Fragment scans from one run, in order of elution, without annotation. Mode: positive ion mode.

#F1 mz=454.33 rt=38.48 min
209.166 34.5; 210.150 7.7; 210.169 5.4; 211.153 1.3; 226.193 11.0; 227.196 1.6; 228.161 1.7; 326.282 2.9; 335.246 1.9; 336.230 21.3; 337.233 5.6; 343.309 2.0; 417.324 5.4; 418.328 2.2; 435.335 100.0; 436.339 46.3

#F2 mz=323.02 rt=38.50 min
120.024 1.7; 175.002 1.6; 223.039 8.1; 239.034 1.2; 251.034 73.1; 267.029 2.5; 295.024 100.0; 304.024 76.7; 305.028 16.6; 305.186 3.0; 306.076 1.5; 323.019 83.9

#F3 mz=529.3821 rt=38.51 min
164.167 5.8; 187.970 5.4; 193.013 5.7; 316.665 5.1; 326.682 5.3; 379.239 5.2; 381.197 7.1; 437.467 5.3; 451.328 67.8; 455.247 9.3; 456.086 13.3; 467.326 9.0; 485.333 100.0; 494.272 7.1; 496.288 6.0; 512.281 45.4; 512.352 7.4; 513.092 17.3

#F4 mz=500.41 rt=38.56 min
210.149 8.1; 292.127 6.0; 336.363 6.1; 337.212 11.6; 338.217 21.9; 355.244 9.4; 383.238 14.6; 391.896 7.2; 396.849 5.7; 439.875 5.8; 453.339 8.9; 455.350 14.1; 456.328 18.4; 464.297 23.2; 468.365 9.1; 482.307 100.0; 482.379 6.1; 491.837 5.7

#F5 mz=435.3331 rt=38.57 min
182.155 5.2; 209.166 40.7; 210.150 25.8; 210.170 3.8; 211.154 2.5; 226.193 45.0; 227.196 6.7; 228.161 8.1; 308.272 2.9; 309.256 5.5; 318.220 2.0; 326.283 3.7; 335.247 9.5; 336.230 100.0; 337.234 19.7; 417.325 36.1; 418.329 9.2; 435.336 35.2

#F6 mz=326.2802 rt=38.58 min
100.112 6.6; 117.139 1.0; 128.071 1.4; 139.087 1.4; 147.117 1.4; 182.154 8.5; 182.191 3.9; 192.138 2.9; 199.217 6.5; 209.165 88.5; 210.149 75.1; 226.191 1.9; 227.176 37.7; 308.270 100.0; 309.217 1.1; 309.254 3.6; 326.280 1.1

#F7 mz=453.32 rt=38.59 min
209.165 14.8; 210.149 4.9; 226.192 7.4; 228.160 1.1; 326.281 1.9; 335.245 1.4; 336.228 15.8; 343.307 2.1; 417.323 4.1; 435.333 100.0; 436.337 2.3

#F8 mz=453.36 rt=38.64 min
209.165 13.0; 210.149 3.8; 226.192 6.3; 326.281 1.5; 335.245 1.2; 336.229 13.4; 343.307 2.0; 417.323 3.6; 435.333 100.0

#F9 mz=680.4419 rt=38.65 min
221.139 3.3; 265.165 5.1; 309.191 7.8; 353.217 7.2; 371.228 3.0; 397.244 6.0; 415.254 3.4; 441.270 4.2; 459.281 2.6; 485.296 3.0; 503.307 3.6; 547.333 7.8; 548.337 2.5; 591.359 11.7; 592.363 4.2; 635.386 100.0; 636.389 51.1; 637.392 6.5

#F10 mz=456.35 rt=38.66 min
209.165 16.0; 210.149 3.6; 210.168 20.8; 211.152 4.7; 211.172 9.1; 212.155 2.1; 226.191 5.2; 227.195 6.1; 228.198 3.0; 328.287 2.4; 336.228 3.1; 337.232 10.7; 338.234 18.0; 419.329 6.9; 435.333 4.4; 437.339 100.0; 438.342 9.7; 456.352 6.9

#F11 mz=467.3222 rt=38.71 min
209.165 3.3; 210.149 5.4; 211.152 6.2; 224.128 2.6; 227.176 2.7; 241.155 3.7; 242.158 4.1; 336.228 5.7; 337.213 19.4; 337.231 14.5; 338.216 41.8; 341.263 3.9; 354.239 11.6; 355.242 28.7; 356.227 4.5; 432.305 4.3; 450.316 100.0; 451.300 20.5

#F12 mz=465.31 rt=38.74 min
209.165 8.6; 210.149 7.3; 221.165 6.1; 238.191 5.5; 336.228 7.8; 337.212 8.8; 338.244 2.8; 338.280 5.4; 348.228 6.9; 352.224 2.8; 354.239 6.4; 368.218 7.2; 368.255 4.9; 370.233 2.2; 382.234 37.2; 447.297 38.4; 447.333 100.0; 448.281 4.7

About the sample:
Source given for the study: environmental samples
Instrument: LTQ Orbitrap Velos Pro
This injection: health: hydraulic fracturing impacted; microcosm type: biotic; setting: Laurel stream; treatment: DBNPA biocide; material: stream water; time: day 0
Project: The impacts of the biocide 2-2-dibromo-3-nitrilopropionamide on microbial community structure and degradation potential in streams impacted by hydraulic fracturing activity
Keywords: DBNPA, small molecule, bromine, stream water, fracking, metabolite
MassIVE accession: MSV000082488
